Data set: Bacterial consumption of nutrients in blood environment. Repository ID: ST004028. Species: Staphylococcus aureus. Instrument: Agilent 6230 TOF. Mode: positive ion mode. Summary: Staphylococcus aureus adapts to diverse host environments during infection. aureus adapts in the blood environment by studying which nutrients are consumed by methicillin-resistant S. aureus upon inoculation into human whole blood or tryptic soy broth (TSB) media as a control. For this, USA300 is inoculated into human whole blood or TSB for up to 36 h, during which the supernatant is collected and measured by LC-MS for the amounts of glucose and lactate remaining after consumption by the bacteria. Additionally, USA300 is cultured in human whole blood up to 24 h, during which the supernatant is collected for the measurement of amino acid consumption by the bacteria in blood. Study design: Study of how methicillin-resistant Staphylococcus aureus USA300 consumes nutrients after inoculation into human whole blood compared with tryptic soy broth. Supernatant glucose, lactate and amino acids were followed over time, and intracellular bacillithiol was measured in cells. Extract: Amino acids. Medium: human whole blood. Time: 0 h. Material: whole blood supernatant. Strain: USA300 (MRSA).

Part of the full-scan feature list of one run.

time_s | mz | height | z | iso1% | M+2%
54 | 504.329 | 5.0e4 | 1 | 41 | -
55 | 546.340 | 9.3e4 | - | - | -
55 | 148.130 | 8.2e4 | - | - | -
55 | 616.454 | 6.2e4 | - | - | -
56 | 547.356 | 6.8e4 | - | - | -
58 | 520.440 | 7.1e5 | - | - | -
58 | 619.493 | 3.3e5 | 1 | 40 | 12
58 | 595.496 | 3.0e5 | 1 | 41 | -
58 | 617.478 | 2.6e5 | 1 | 38 | -
58 | 299.262 | 2.3e5 | 1 | 19 | -
58 | 577.484 | 2.0e5 | 1 | 40 | -
58 | 317.272 | 1.8e5 | 1 | 20 | 15
58 | 593.481 | 1.6e5 | 1 | 41 | -
58 | 597.506 | 1.6e5 | 1 | 37 | -
58 | 575.467 | 1.3e5 | 1 | 43 | -
58 | 281.252 | 1.0e5 | - | - | -
58 | 615.468 | 1.0e5 | - | - | -
58 | 591.463 | 9.7e4 | - | - | -
58 | 297.250 | 7.0e4 | - | - | -
58 | 564.438 | 5.5e4 | - | - | -
58 | 612.519 | 5.4e4 | - | - | -
58 | 589.450 | 5.0e4 | 1 | 47 | -
58 | 495.405 | 5.0e4 | 1 | 47 | -
58 | 557.442 | 5.0e4 | - | - | -
59 | 391.290 | 2.7e7 | 1 | 35 | -
59 | 413.271 | 9.5e5 | - | - | -
59 | 454.298 | 9.2e5 | 1 | 29 | 5
59 | 803.545 | 8.4e5 | 1 | 52 | 15
59 | 521.436 | 4.3e5 | 1 | 27 | 25
59 | 149.025 | 4.3e5 | 1 | 8 | -
59 | 471.313 | 4.2e5 | 1 | 31 | -
59 | 469.392 | 1.5e5 | 1 | 35 | -
59 | 579.495 | 1.2e5 | 1 | 36 | 22
59 | 519.405 | 1.0e5 | - | - | -
59 | 535.404 | 9.7e4 | - | - | -
59 | 539.433 | 9.7e4 | 1 | 40 | -
59 | 537.418 | 7.7e4 | 1 | 38 | -
59 | 467.376 | 7.6e4 | 1 | 43 | -
59 | 473.331 | 7.6e4 | - | - | -
59 | 491.375 | 7.5e4 | - | - | -
59 | 559.472 | 6.8e4 | - | - | -
59 | 443.406 | 6.7e4 | - | - | -
59 | 261.150 | 6.6e4 | - | - | -
59 | 561.481 | 6.3e4 | 1 | 37 | -
59 | 517.388 | 6.0e4 | - | - | -
59 | 541.441 | 5.6e4 | - | - | -
60 | 331.196 | 2.4e6 | 1 | 22 | 3
60 | 363.177 | 1.1e6 | 1 | 22 | 4
60 | 269.231 | 5.8e5 | 1 | 22 | -
60 | 421.219 | 3.5e5 | - | - | -
60 | 492.330 | 2.9e5 | - | - | -
60 | 251.050 | 2.4e5 | 1 | 14 | -
60 | 422.219 | 1.7e5 | - | - | -
60 | 423.232 | 1.3e5 | 1 | 23 | -
60 | 725.339 | 1.3e5 | 1 | 45 | -
60 | 309.093 | 1.2e5 | 1 | 16 | -
60 | 167.036 | 1.1e5 | - | - | -
60 | 561.416 | 8.9e4 | 1 | 37 | -
60 | 429.373 | 8.3e4 | 1 | 40 | -
60 | 460.346 | 7.8e4 | - | - | -
60 | 743.454 | 6.8e4 | 1 | 46 | -
60 | 487.357 | 6.2e4 | 1 | 35 | 99
61 | 279.164 | 1.3e6 | 1 | 19 | -
61 | 563.433 | 1.5e5 | - | - | -
61 | 259.197 | 5.9e4 | - | - | -
61 | 249.116 | 5.4e4 | - | - | -
62 | 633.460 | 7.2e4 | - | - | -
62 | 465.366 | 6.6e4 | - | - | -
62 | 447.350 | 5.7e4 | 1 | 33 | -
63 | 713.595 | 7.6e4 | 1 | 51 | -
63 | 635.470 | 7.4e4 | - | - | -
63 | 700.509 | 5.6e4 | 1 | 50 | -
63 | 738.427 | 5.0e4 | 1 | 51 | -
64 | 585.274 | 8.3e5 | 1 | 37 | 8
64 | 429.249 | 2.5e5 | 1 | 29 | -
64 | 163.087 | 2.1e5 | - | - | -
64 | 426.186 | 5.2e4 | - | - | -
65 | 303.237 | 5.8e4 | 1 | 27 | -
66 | 376.264 | 5.5e6 | 1 | 24 | 4
66 | 422.306 | 4.3e6 | 1 | 26 | 5
66 | 436.322 | 2.3e6 | 1 | 29 | 5
66 | 751.514 | 8.6e5 | 1 | 48 | 13
66 | 286.148 | 3.8e5 | 1 | 20 | -
66 | 408.292 | 2.5e5 | 1 | 31 | -
66 | 407.304 | 7.4e4 | - | - | -
67 | 398.246 | 4.4e6 | 1 | 24 | 4
67 | 773.497 | 2.4e6 | 1 | 46 | 13
67 | 394.290 | 8.9e5 | 1 | 19 | -
67 | 768.540 | 3.3e5 | 1 | 48 | 13
67 | 789.472 | 2.6e5 | 1 | 49 | 20
67 | 267.177 | 2.6e5 | 1 | 13 | -
67 | 449.356 | 1.8e5 | - | - | -
67 | 421.324 | 1.7e5 | - | - | -
67 | 223.090 | 1.3e5 | - | - | -
67 | 199.180 | 8.6e4 | - | - | -
67 | 202.146 | 7.4e4 | - | - | -
67 | 197.158 | 5.9e4 | - | - | -
68 | 505.416 | 4.2e6 | 1 | 32 | 6
68 | 393.293 | 2.9e6 | - | - | -
68 | 414.222 | 4.5e5 | 1 | 27 | 12
68 | 338.346 | 4.0e5 | - | - | -
68 | 369.356 | 2.3e5 | 1 | 29 | 6
68 | 228.200 | 1.2e5 | - | - | -
68 | 497.352 | 1.0e5 | 1 | 35 | -
68 | 183.153 | 7.0e4 | - | - | -
69 | 60.046 | 4.4e6 | - | - | -
69 | 387.188 | 6.9e4 | - | - | -
70 | 353.229 | 3.0e5 | 1 | 22 | -
70 | 404.212 | 2.6e5 | 1 | 28 | 23
70 | 584.267 | 1.7e5 | - | - | -
70 | 357.283 | 6.7e4 | - | - | -
70 | 266.236 | 6.1e4 | - | - | -
70 | 183.083 | 5.9e4 | - | - | -
71 | 317.140 | 3.3e5 | - | - | -
71 | 450.328 | 2.8e5 | 1 | 30 | -
71 | 593.337 | 2.3e5 | 1 | 39 | -
71 | 339.123 | 2.2e5 | - | - | -
71 | 595.353 | 2.0e5 | 1 | 39 | -
71 | 371.148 | 1.6e5 | - | - | -
71 | 432.314 | 9.7e4 | - | - | -
71 | 415.296 | 6.4e4 | - | - | -
71 | 615.318 | 5.3e4 | 1 | 43 | -
72 | 105.043 | 3.4e6 | 1 | 5 | 1
72 | 64.016 | 1.9e6 | 1 | 3 | -
72 | 81.032 | 1.1e6 | 1 | 4 | -
72 | 139.075 | 6.6e5 | - | - | -
72 | 79.990 | 5.7e5 | 1 | 3 | 8
72 | 163.086 | 5.4e5 | 1 | 10 | -
72 | 146.070 | 3.8e5 | - | - | -
72 | 97.005 | 3.4e5 | - | - | -
72 | 138.035 | 1.6e5 | - | - | -
72 | 121.016 | 1.4e5 | - | - | -
72 | 355.100 | 1.0e5 | - | - | -
72 | 371.245 | 9.5e4 | 1 | 24 | -
72 | 617.334 | 5.5e4 | 1 | 47 | -
73 | 295.292 | 3.9e5 | - | - | -
73 | 271.192 | 2.2e5 | 1 | 17 | -
73 | 297.289 | 1.4e5 | 1 | 19 | -
73 | 471.110 | 1.1e5 | - | - | -
73 | 178.125 | 1.1e5 | - | - | -
73 | 415.048 | 8.8e4 | 1 | 21 | 66
73 | 194.120 | 7.4e4 | - | - | -
73 | 329.235 | 7.1e4 | - | - | -
73 | 473.111 | 6.7e4 | - | - | -
74 | 122.058 | 2.8e6 | 1 | 7 | -
74 | 122.092 | 1.2e6 | 1 | 8 | -
74 | 516.248 | 3.0e5 | 1 | 41 | -
74 | 186.062 | 7.5e4 | - | - | -
75 | 792.606 | 1.2e5 | 1 | 57 | 17
75 | 472.309 | 9.6e4 | - | - | -
75 | 173.083 | 7.5e4 | - | - | -
75 | 488.287 | 5.2e4 | - | - | -
75 | 387.124 | 5.2e4 | - | - | -
75 | 140.079 | 5.1e4 | - | - | -
76 | 76.076 | 1.2e6 | 1 | 4 | -
76 | 440.134 | 3.7e5 | 1 | 18 | -
76 | 418.151 | 2.6e5 | 1 | 20 | -
76 | 456.108 | 1.7e5 | 1 | 20 | -
76 | 152.072 | 1.5e5 | - | - | -
77 | 399.132 | 5.9e4 | - | - | -
77 | 648.282 | 5.2e4 | - | - | -
77 | 175.111 | 5.1e4 | - | - | -
78 | 287.105 | 6.8e5 | 1 | 16 | -
78 | 265.123 | 3.9e5 | 1 | 16 | -
78 | 303.079 | 3.0e5 | 1 | 16 | 11
78 | 328.130 | 9.6e4 | - | - | -
78 | 551.217 | 7.8e4 | - | - | -
78 | 345.141 | 7.3e4 | - | - | -
78 | 592.265 | 5.2e4 | - | - | -
79 | 467.179 | 2.5e5 | 1 | 22 | 6
79 | 483.154 | 1.0e5 | 1 | 25 | -
79 | 445.198 | 9.3e4 | - | - | -
79 | 537.398 | 8.5e4 | - | - | -
79 | 220.122 | 6.0e4 | 1 | 19 | -
80 | 366.064 | 8.5e4 | - | - | -
80 | 192.037 | 6.6e4 | - | - | -
80 | 350.091 | 6.1e4 | - | - | -
81 | 243.138 | 1.6e5 | - | - | -
81 | 192.035 | 7.5e4 | - | - | -
82 | 84.045 | 1.0e5 | - | - | -
82 | 301.180 | 9.0e4 | - | - | -
82 | 284.164 | 5.8e4 | - | - | -
82 | 176.095 | 5.0e4 | - | - | -
83 | 130.051 | 2.3e6 | 1 | 7 | -
83 | 188.094 | 1.2e6 | 1 | 10 | -
83 | 171.078 | 5.8e5 | - | - | -
83 | 190.109 | 9.7e4 | - | - | -
83 | 261.125 | 9.4e4 | 1 | 16 | -
84 | 229.120 | 1.9e5 | 1 | 12 | -
84 | 287.161 | 1.1e5 | - | - | -
84 | 270.149 | 6.0e4 | - | - | -
87 | 84.081 | 6.7e5 | 1 | 8 | -
87 | 409.188 | 8.8e4 | - | - | -
87 | 132.065 | 8.7e4 | - | - | -
87 | 353.129 | 7.1e4 | - | - | -
88 | 338.345 | 1.9e5 | 1 | 25 | -
88 | 282.282 | 1.0e5 | 1 | 23 | -
88 | 537.538 | 5.3e4 | 1 | 40 | -
89 | 195.091 | 2.1e5 | 1 | 11 | -
89 | 162.079 | 1.4e5 | - | - | -
